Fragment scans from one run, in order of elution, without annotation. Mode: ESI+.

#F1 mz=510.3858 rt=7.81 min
59.9722/178;123.0445/158;133.1044/132;222.1623/143;225.1122/145;231.0948/209;265.1419/150;289.2993/155;302.2325/160;325.2718/140;
350.0868/148;385.3999/135;429.2869/181;467.3468/1000;468.3470/504;507.3551/494;507.3865/372;508.3586/471

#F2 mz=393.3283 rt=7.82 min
59.0838/32;78.0873/35;88.0233/36;93.0349/31;97.1182/50;105.0724/32;120.9841/34;121.0288/193;122.0349/37;130.0048/43;
131.1181/35;149.0232/1000;150.0270/211;150.0515/37;230.0832/36;237.1098/34;328.7888/37;391.2183/31

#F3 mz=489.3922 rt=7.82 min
115.0780/29;130.8405/29;131.0931/26;131.9643/28;165.1310/29;188.8481/33;204.8454/29;219.0610/28;233.1147/1000;234.1152/131;
234.1550/29;235.1361/102;248.2080/33;251.1270/28;431.2812/36;475.3886/28;486.3280/36;487.3381/49

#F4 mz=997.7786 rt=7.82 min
149.1258/323;233.1175/517;417.2269/393;467.3527/1000;468.3506/527;489.3644/512;490.3567/453;531.3985/353;533.3819/672;535.3710/383;
537.3757/343;551.3846/602;552.3541/388;605.4214/373;620.4702/403;629.3933/323;993.6432/572;995.7338/358

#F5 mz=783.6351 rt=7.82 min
169.9804/109;213.2257/116;301.1400/192;393.2967/1000;394.2966/225;395.2950/161;413.2681/998;414.2640/256;414.3047/142;443.3102/185;
485.2810/285;501.2807/194;531.3159/149;700.7536/114;713.4583/134;779.5525/218;781.5238/229;781.5808/189

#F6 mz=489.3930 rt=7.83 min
125.1268/39;149.8601/39;170.9801/41;190.8868/41;208.0770/41;219.2112/40;233.1150/1000;234.1177/138;235.1234/48;235.1595/39;
308.0999/42;329.8462/42;474.3661/45;484.6512/43;486.3350/48;487.3314/82;487.3501/39;487.3595/47

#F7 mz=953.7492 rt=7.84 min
233.1140/646;251.1271/174;421.3306/141;429.2982/166;430.3138/138;443.3076/147;477.3500/357;485.3615/172;489.3533/1000;491.3821/128;
492.3293/134;502.3383/195;503.3639/201;507.3673/164;573.3541/331;633.4163/161;950.7164/153;951.6209/231

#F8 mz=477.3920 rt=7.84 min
113.9778/678;135.1125/1000;155.1000/872;163.1084/823;163.1457/823;172.9280/726;179.1012/742;219.1052/839;230.7443/661;265.1128/774;
271.2480/613;307.1790/613;320.2667/613;322.2413/710;379.2799/888;413.2600/629;437.4964/742;463.8400/904

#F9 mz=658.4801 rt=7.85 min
150.1365/300;173.0653/300;191.0287/318;201.1199/292;228.1383/332;246.1515/480;267.1581/543;289.1743/381;317.1683/431;405.2293/1000;
433.2393/327;486.2753/395;539.3823/283;589.3959/354;599.4059/368;601.4620/381;655.4659/767;656.4669/332

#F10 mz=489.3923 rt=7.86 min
70.1016/37;123.0843/38;146.0578/39;149.0579/43;203.0252/43;219.1554/46;233.1151/1000;234.1199/118;235.1267/77;249.1490/65;
264.9899/42;319.1327/39;353.2531/49;369.2434/51;417.9506/54;483.8637/41;487.3390/78;487.3812/53

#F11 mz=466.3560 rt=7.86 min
137.1357/384;153.1408/428;161.1032/438;163.1465/357;167.1124/348;215.1204/393;257.9162/473;268.1587/411;332.0168/348;423.3177/393;
425.3307/375;429.2710/411;448.3862/420;463.3298/428;463.3429/357;463.3549/688;464.3364/1000;464.3838/393

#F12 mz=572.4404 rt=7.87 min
174.1268/583;175.1114/441;194.1259/261;202.1276/825;204.1431/284;248.1287/721;249.1388/417;261.1068/337;266.1358/455;300.8688/270;
317.1716/313;400.2508/597;401.2474/299;422.1770/280;460.2613/1000;503.3695/360;512.3679/555;513.3750/365

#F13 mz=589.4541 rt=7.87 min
123.0865/177;139.1738/156;164.0724/156;183.1370/154;190.1177/148;233.1131/219;265.0935/167;315.1513/188;316.1687/268;323.1845/188;
333.1635/1000;334.1651/401;335.2127/281;379.3356/237;551.3714/185;586.4095/154;586.4415/146;587.4082/391

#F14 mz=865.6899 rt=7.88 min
107.0882/275;226.9512/315;285.1378/270;359.2023/340;367.2290/275;440.2842/345;477.3540/395;487.7389/280;515.2707/275;521.3916/325;
749.4878/290;861.5798/290;862.5552/315;862.5975/540;863.2888/290;863.5513/695;863.5963/1000;864.1132/385

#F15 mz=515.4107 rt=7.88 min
105.0706/172;119.0846/155;142.0768/149;151.0922/191;161.1362/159;233.1174/1000;234.1192/417;235.1330/340;251.1294/227;261.1081/168;
261.1476/903;262.1499/353;279.1224/162;381.2737/165;463.1216/152;512.6740/149;513.0312/236;513.3781/401

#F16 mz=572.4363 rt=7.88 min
91.0548/357;125.0536/459;146.0676/414;248.1287/752;288.1182/612;316.1755/376;317.1729/650;319.1891/522;400.2496/688;427.3250/369;
460.2669/452;461.2594/593;512.3737/471;513.4089/1000;538.3644/401;569.4205/414;570.3975/612;570.4464/408

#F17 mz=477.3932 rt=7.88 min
149.9163/506;191.1839/482;197.1189/566;197.8958/458;211.8028/578;214.1805/458;232.9763/470;233.1585/446;242.1803/446;248.0081/662;
274.0920/687;287.2033/470;396.2032/482;420.8384/542;444.3158/626;475.2682/783;475.3236/506;475.3878/1000

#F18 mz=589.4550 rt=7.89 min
110.0676/250;133.1000/254;236.2812/224;270.2458/294;331.1472/412;333.1653/737;334.1746/478;499.3695/298;530.4255/232;545.4177/246;
557.9363/232;568.3036/237;574.4465/228;586.4052/254;586.4492/307;587.3870/619;587.4337/1000;587.5272/320

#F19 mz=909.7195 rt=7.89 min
129.9859/670;191.1152/470;193.1207/478;275.2029/513;383.1982/496;456.3417/478;498.3670/731;499.2774/496;516.5896/487;565.3966/504;
597.3988/574;629.4059/548;803.5917/522;891.1030/478;905.6414/1000;906.6078/722;906.6239/574;907.6211/817

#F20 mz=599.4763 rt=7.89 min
251.1969/147;263.0999/150;288.1612/144;319.1936/153;324.2654/178;334.2785/147;344.1929/282;345.1601/144;345.2003/411;345.2451/215;
360.8776/147;435.8060/160;515.3610/150;529.9401/160;545.3958/160;551.6880/169;596.3981/193;597.4338/1000

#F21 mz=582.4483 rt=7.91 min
203.1301/199;209.1571/186;264.2589/164;286.2366/167;310.2364/186;317.1720/174;327.1649/199;335.2677/177;349.2802/164;383.3418/180;
498.3486/180;515.3570/170;518.3803/177;542.7096/183;575.4217/167;579.4196/1000;580.4182/505;580.9094/199

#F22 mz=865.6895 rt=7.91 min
248.1362/553;319.1575/592;352.2186/583;355.1730/563;402.2340/515;430.2480/563;436.8771/524;456.8261/573;507.3626/602;569.3513/612;
593.3858/544;615.3940/602;673.7206/573;831.6277/573;861.5878/1000;862.5229/631;862.6226/825;863.6110/932

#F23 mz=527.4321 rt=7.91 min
106.9192/495;109.1015/484;141.0522/474;147.0834/464;184.8904/526;193.1270/423;215.0592/464;252.8729/505;255.1389/474;289.1778/412;
316.9198/412;441.3567/484;467.3200/423;469.3851/1000;470.3815/484;509.3737/454;524.3572/557;524.7246/443

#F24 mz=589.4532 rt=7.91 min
147.0689/339;155.0679/305;215.7889/305;233.1146/305;261.2315/299;278.1793/305;307.1905/713;308.1923/443;310.2048/316;331.1524/454;
333.1682/1000;334.1723/557;335.1834/661;365.2725/334;521.3895/362;587.2643/334;587.4188/995;587.6981/362

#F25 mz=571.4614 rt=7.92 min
119.0541/339;142.0601/294;173.1492/441;278.2423/299;292.2021/316;317.1723/1000;318.1633/452;319.1824/542;403.3058/305;427.3165/311;
429.2811/305;487.3168/537;513.4113/949;514.4064/413;538.3545/452;546.3755/305;566.7538/299;569.4007/356

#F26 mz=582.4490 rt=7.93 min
579.4246/1000

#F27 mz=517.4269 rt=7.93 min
104.9808/40;119.0893/40;121.0718/36;123.1218/35;145.0999/36;151.0774/37;177.9456/34;226.2147/39;233.1168/76;233.1460/36;
235.0293/38;261.1465/1000;261.1815/95;262.1510/251;263.1565/53;306.1311/38;514.4127/58;515.3805/69

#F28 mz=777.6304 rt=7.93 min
149.0968/207;205.1274/233;263.1383/244;293.0763/237;303.2397/229;307.1437/241;333.2355/218;518.2762/207;519.2896/398;655.8120/222;
713.4344/207;760.7601/252;773.5188/304;774.5463/522;775.4363/229;775.5333/1000;775.6219/338;775.7116/270

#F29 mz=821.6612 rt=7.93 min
99.9111/267;137.0588/240;210.1937/244;217.0889/271;327.2009/444;329.1967/258;367.2266/253;407.2301/240;418.4020/240;420.2344/249;
421.3259/311;445.3120/249;477.3568/271;479.3514/275;596.4221/244;817.5492/400;818.5562/458;819.5634/1000

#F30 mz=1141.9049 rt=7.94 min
243.1031/716;263.1319/716;361.1984/666;383.1705/728;444.2147/790;498.3620/642;561.4123/864;575.2643/691;575.3775/777;629.4338/802;
633.8368/740;637.5269/666;771.2998/654;943.5925/753;1083.7393/679;1139.6428/988;1139.6840/765;1139.7483/1000

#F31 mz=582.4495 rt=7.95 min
581.4023/10;581.8970/6;582.3322/5;582.4045/1000;582.9064/731

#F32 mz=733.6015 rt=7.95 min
214.0227/518;241.0059/394;244.0687/416;271.1929/409;321.1613/401;347.0915/416;363.2101/387;395.2184/416;451.3014/482;481.4705/438;
576.5825/387;643.0428/423;663.4678/708;668.9506/445;729.4620/496;730.5067/576;731.4846/810;731.5236/1000

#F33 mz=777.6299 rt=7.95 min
113.0628/188;149.0557/199;149.0946/209;319.2523/226;331.1918/322;341.2039/199;353.2275/277;357.2037/209;371.1724/195;448.2775/195;
483.2437/229;519.2821/339;611.4304/271;633.4681/216;773.5168/212;774.5412/267;775.5297/1000;776.0299/301

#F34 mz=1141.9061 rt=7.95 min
231.0137/581;259.1252/651;265.9586/931;351.2272/593;377.1924/605;430.9008/570;439.2169/605;519.4322/570;554.2789/581;589.3923/605;
615.4050/1000;651.4561/640;842.8724/581;845.7847/605;859.5173/616;1127.5607/675;1139.7903/988;1139.8457/663

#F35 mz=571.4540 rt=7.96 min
115.1150/243;173.1514/1000;185.1329/698;231.1933/179;289.2358/304;313.1358/184;315.1541/492;317.1717/659;369.2571/291;371.2402/204;
387.2792/179;395.2173/215;413.2892/201;427.3060/207;487.3264/201;568.4184/732;568.8818/271;569.4128/399

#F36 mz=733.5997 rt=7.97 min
133.0978/175;229.0894/187;229.1104/181;305.1460/193;337.1789/208;346.2176/196;401.2212/260;449.2378/230;477.2167/239;477.2819/178;
481.2653/233;582.3984/211;632.4666/184;717.9626/178;729.4747/254;729.5180/190;730.5227/202;731.5274/1000

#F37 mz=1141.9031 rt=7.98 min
193.9323/314;226.9504/702;235.1516/287;362.9248/410;386.2132/319;424.2353/314;477.3558/282;534.2797/308;632.4516/362;660.4939/308;
671.5039/287;753.7349/277;896.5014/277;960.6086/282;1138.4485/319;1138.7902/324;1139.7976/1000;1139.8625/537

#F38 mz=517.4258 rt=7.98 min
88.9250/38;103.0522/41;105.9059/41;109.1017/54;135.1197/36;159.1106/38;195.0611/42;233.1201/48;261.1462/1000;262.1525/90;
263.1534/100;375.2791/40;382.1791/47;403.2722/37;422.3370/36;514.4160/80;515.3677/103;515.4265/56

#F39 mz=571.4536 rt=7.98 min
131.1116/178;173.1524/1000;209.9144/184;214.1541/178;231.1992/236;272.2056/181;317.1676/589;321.1476/196;345.2489/248;429.2798/251;
457.3267/202;459.3463/190;485.3486/260;512.6965/181;568.3792/547;568.4275/284;568.8799/221;569.3987/381

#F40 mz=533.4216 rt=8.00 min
107.0448/368;249.1148/400;251.1292/368;277.1406/864;279.1591/616;289.1987/416;305.1687/496;315.1812/384;335.1920/456;351.9507/464;
363.7850/504;366.2697/376;371.1764/400;381.8179/408;431.3303/408;463.3344/608;509.8282/392;531.3868/1000

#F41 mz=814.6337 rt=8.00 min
213.2293/379;222.1451/399;226.9558/470;249.1432/379;267.1590/425;291.1261/366;302.1885/359;309.1764/392;319.1866/359;371.2224/372;
372.2269/366;379.2615/353;425.1577/379;459.3680/385;807.1194/392;811.5672/1000;812.5217/777;812.5623/993

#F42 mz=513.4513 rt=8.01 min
101.0575/1000;113.0438/716;162.1223/761;166.0707/568;209.1230/556;210.0615/511;226.1584/545;235.1234/898;261.1468/795;375.8574/534;
429.2596/648;443.3415/613;453.2511/693;489.2996/681;497.4755/579;510.3385/704;511.3285/523;511.3905/681

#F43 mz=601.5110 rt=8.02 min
261.1441/313;298.8961/189;317.1678/257;319.1450/272;321.1595/283;333.1711/309;345.2024/1000;346.2025/245;349.1764/189;351.1899/192;
457.3395/211;483.7815/204;533.3772/373;534.4729/196;558.4342/215;579.3970/200;599.4305/796;599.9616/204

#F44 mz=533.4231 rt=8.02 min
127.0496/358;169.1109/401;221.1085/358;226.9575/343;247.0915/431;249.1133/840;276.1570/380;299.3123/350;332.3509/372;373.2672/401;
377.2603/372;383.2256/358;431.3508/365;435.3414/350;449.2812/825;475.3335/504;530.4243/380;531.3994/1000

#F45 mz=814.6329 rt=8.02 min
226.9480/1000;295.9366/492;363.1820/483;429.2888/492;430.2913/492;442.3398/458;445.3226/617;463.3144/508;491.3265/458;724.5048/483;
784.4343/467;810.5818/783;811.5516/458;811.6214/592;811.6861/534;812.1285/467;812.5610/767;812.6072/717

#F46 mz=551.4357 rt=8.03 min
97.1165/223;153.1033/214;211.1956/228;219.9867/209;239.1229/1000;240.1238/398;270.3192/214;273.1744/214;291.2040/214;295.1592/228;
313.2699/335;317.1541/262;327.2293/218;386.2563/238;501.2837/223;523.2462/248;545.3033/228;549.3980/417

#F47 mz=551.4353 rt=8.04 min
64.0893/302;138.1202/286;169.0526/291;205.9513/286;239.1253/1000;240.1310/291;295.1541/478;298.3355/269;313.2724/703;314.2809/280;
348.2144/302;379.2298/291;469.3083/280;484.4064/286;496.7962/330;532.3456/275;548.3963/709;549.4148/873

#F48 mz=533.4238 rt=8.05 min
105.0664/281;133.0930/269;138.0991/275;171.0999/310;187.1632/281;249.1086/292;252.1272/287;275.1344/275;277.1354/287;278.2490/287;
337.1991/872;383.2033/269;383.3029/351;385.3652/275;435.3033/328;449.2905/731;495.1443/298;531.3820/1000

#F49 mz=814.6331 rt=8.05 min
323.1489/326;365.1291/442;367.3468/304;430.9166/354;477.3746/304;557.2924/293;589.6425/298;670.4316/348;675.4922/293;683.4594/326;
747.4252/326;778.0468/309;810.4913/331;810.5635/370;811.4944/409;811.5833/1000;812.5443/574;812.5781/320

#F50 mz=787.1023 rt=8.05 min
121.1133/179;135.0825/192;226.9446/289;243.0783/196;260.2400/182;362.2687/186;365.1350/371;395.2850/186;518.2990/189;527.3262/244;
668.1475/182;767.7914/186;783.4975/399;783.5455/570;784.5435/660;784.9927/234;785.4923/378;785.5507/1000

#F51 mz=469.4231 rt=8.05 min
124.1212/578;125.0579/719;129.9936/687;145.0981/515;162.0993/703;216.1104/953;217.1113/672;243.1279/641;258.1974/656;312.1026/968;
323.2490/687;338.4101/875;349.8602/687;441.1980/531;446.2960/578;466.2074/625;467.3587/968;467.3693/1000

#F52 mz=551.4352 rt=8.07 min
86.1122/154;133.1000/149;187.0681/149;195.1331/152;239.1256/1000;240.1295/249;257.2526/251;273.1776/200;283.2303/152;295.1521/939;
313.2696/264;314.2882/188;483.3394/167;493.3939/152;497.3152/158;548.3966/251;548.4399/364;549.4052/373

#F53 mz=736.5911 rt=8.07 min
216.1280/294;216.9210/454;247.1288/273;295.1459/304;320.2592/284;387.2242/309;435.2579/407;477.2835/345;478.7511/304;482.3129/1000;
545.3795/314;557.4805/314;666.7556/340;689.5087/309;718.5251/289;732.5367/459;733.5400/763;734.5140/583

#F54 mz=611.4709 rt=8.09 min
261.1458/165;294.9487/123;337.1023/249;359.1860/125;497.3733/218;523.8513/131;572.5023/125;580.5716/131;603.6322/140;605.2994/129;
608.4296/376;608.4665/401;608.7540/871;609.0860/1000;609.2711/145;609.4247/856;609.7570/283;609.9221/298

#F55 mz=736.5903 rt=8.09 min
124.9447/486;135.0920/514;207.1169/504;267.1962/486;352.2714/486;397.1975/522;413.2690/568;443.3441/514;485.2884/595;486.8612/495;
663.4548/531;665.4167/486;711.3019/514;718.5346/514;733.5003/514;733.5277/603;734.4837/712;734.5612/1000

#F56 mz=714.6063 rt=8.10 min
135.1188/147;233.2295/157;250.2535/154;262.2526/1000;263.2517/115;264.2580/120;280.2663/209;401.2235/155;431.2318/123;443.3111/149;
462.2534/120;516.4829/123;534.4802/113;623.4553/211;696.5622/120;711.4658/147;712.5187/120;713.0134/172

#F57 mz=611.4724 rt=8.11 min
233.1190/218;359.1763/228;495.3374/131;607.4412/127;608.4452/179;608.7515/792;608.8420/156;609.0903/778;609.2734/122;609.4240/1000;
609.4723/287;609.4807/210;609.7541/184;609.9199/127

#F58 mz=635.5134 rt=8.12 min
76.0468/161;100.0524/165;109.0975/168;145.1030/174;181.1218/158;211.0956/376;213.0975/158;226.9499/475;269.2686/161;276.1668/168;
294.1909/171;304.3353/168;339.2487/158;374.2896/199;377.1950/165;615.4199/311;632.4704/363;633.4540/1000

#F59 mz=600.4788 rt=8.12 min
115.1107/480;173.1507/330;214.1548/432;315.1503/231;317.1695/816;318.1801/347;333.1702/490;343.2220/361;345.2039/1000;370.2679/248;
372.2534/231;387.2751/245;437.3059/224;445.3046/258;486.3434/272;597.4211/690;597.5452/221;598.4301/990

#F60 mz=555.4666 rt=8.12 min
45.0535/226;141.0878/260;149.1091/240;156.0701/265;233.1220/221;235.1516/240;297.1643/230;299.1627/441;301.1776/500;309.1659/230;
373.2670/240;418.7768/299;453.7843/260;483.4008/240;497.3642/363;552.4543/304;553.4104/1000;553.4456/314

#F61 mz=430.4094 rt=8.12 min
121.1020/404;123.1198/411;135.0786/453;145.1002/1000;147.1207/385;157.1010/906;159.1171/404;161.0988/476;171.1163/415;175.1100/751;
176.1184/377;183.1176/472;185.1318/419;187.1093/430;211.1491/434;212.1532/393;253.1974/597;271.2075/570

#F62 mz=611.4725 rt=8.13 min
608.4259/315;608.7500/324;609.0840/1000;609.4243/569

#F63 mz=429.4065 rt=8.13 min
105.0706/289;107.0827/384;109.1005/321;121.1021/378;131.0858/352;143.0860/283;145.1039/590;149.0967/308;157.1008/308;159.1179/594;
161.0944/279;169.0988/327;175.1085/1000;197.1335/387;393.3479/609;411.3605/660;412.3629/311;426.3612/349

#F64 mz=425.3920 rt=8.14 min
105.0713/285;115.0560/329;131.0874/443;145.1005/507;161.0982/608;169.1041/336;171.1165/443;183.1089/298;185.1365/298;187.1115/310;
215.1321/291;225.1930/298;243.1775/393;253.2032/342;271.1990/374;275.1990/317;299.2257/329;411.3654/1000

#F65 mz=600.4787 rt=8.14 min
115.1090/509;173.1557/796;174.1587/342;185.1329/611;214.1561/483;226.9564/331;231.1920/480;289.2346/295;317.1742/1000;318.1793/364;
343.2249/607;345.2011/633;346.2102/313;347.2271/346;369.2618/302;429.2782/458;597.4453/902;598.4319/691

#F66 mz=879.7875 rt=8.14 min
451.3534/1000;451.4092/126;452.3557/248;469.3658/404;470.3692/91;529.3445/137;562.0673/94;597.4166/93;612.4377/97;663.0786/96;
808.6194/94;875.5640/172;875.6002/156;876.5634/91;876.6101/102;877.3962/112;877.5346/93;877.6129/228

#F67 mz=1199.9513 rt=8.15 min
129.9913/548;173.1321/484;235.1116/494;257.1663/624;267.1567/516;337.1711/516;384.2144/484;417.1339/559;564.3326/581;565.3959/591;
678.3688/559;737.5524/602;791.5613/538;920.5652/494;1101.1302/494;1196.8164/710;1197.4833/613;1197.8514/1000

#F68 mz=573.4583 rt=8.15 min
109.0621/22;122.0804/22;167.1047/30;201.2272/26;315.1530/69;317.1734/1000;318.1757/302;318.2283/29;319.1774/33;320.2007/24;
320.3987/27;333.6931/23;403.2558/24;517.3985/22;570.4479/30;571.3994/27;571.4433/48;571.8926/32

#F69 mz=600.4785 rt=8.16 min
115.1119/305;117.0899/266;173.1553/820;185.1343/354;214.1512/377;231.1943/604;233.1750/269;261.1037/256;312.2164/308;317.1743/931;
318.1789/341;345.2031/1000;346.2081/357;369.2571/606;387.2844/289;429.2739/282;485.3456/403;597.4460/606

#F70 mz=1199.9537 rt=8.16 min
128.9527/797;226.9524/1000;277.0297/781;333.9365/812;341.0602/859;383.1745/719;416.8985/797;472.0608/750;493.2259/734;521.2095/812;
569.3560/750;599.0865/843;615.3547/781;632.5109/766;870.3295/828;888.6384/968;1137.0856/734;1195.7052/781

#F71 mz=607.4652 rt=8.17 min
273.1630/285;323.1861/205;469.3250/225;503.3213/379;543.3821/221;591.3581/208;603.4107/201;604.4310/232;605.4379/1000

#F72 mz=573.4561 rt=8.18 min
101.9890/18;107.0879/19;121.1090/19;149.1260/20;179.0739/18;181.9818/17;235.0985/18;264.9578/15;291.1552/22;315.1573/42;
317.1719/1000;318.1746/271;319.1811/90;352.1778/16;458.3323/16;570.3389/17;570.4470/25;571.4457/45

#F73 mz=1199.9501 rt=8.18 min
164.9167/598;197.9852/552;226.9552/794;242.9204/552;265.9615/598;297.1897/747;317.1750/794;456.8732/655;503.2977/644;570.2677/598;
687.0464/552;718.4578/667;740.0394/701;849.3564/678;1029.4796/586;1163.7141/575;1197.7990/1000;1197.8422/989

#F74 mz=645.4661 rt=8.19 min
177.0899/67;318.1816/67;347.2157/84;361.2419/84;389.2269/75;390.2252/77;473.3622/83;501.3912/71;590.3626/62;611.4248/1000;
611.9248/958;612.4247/206;612.9265/154;641.5350/77;642.4535/72;642.5282/144;643.4670/495;645.4721/473

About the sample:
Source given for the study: LapTop
Acquired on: maXis
Study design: 47 runs from 96-well plate positions, measured on a maXis instrument.
Study: LapTop v2
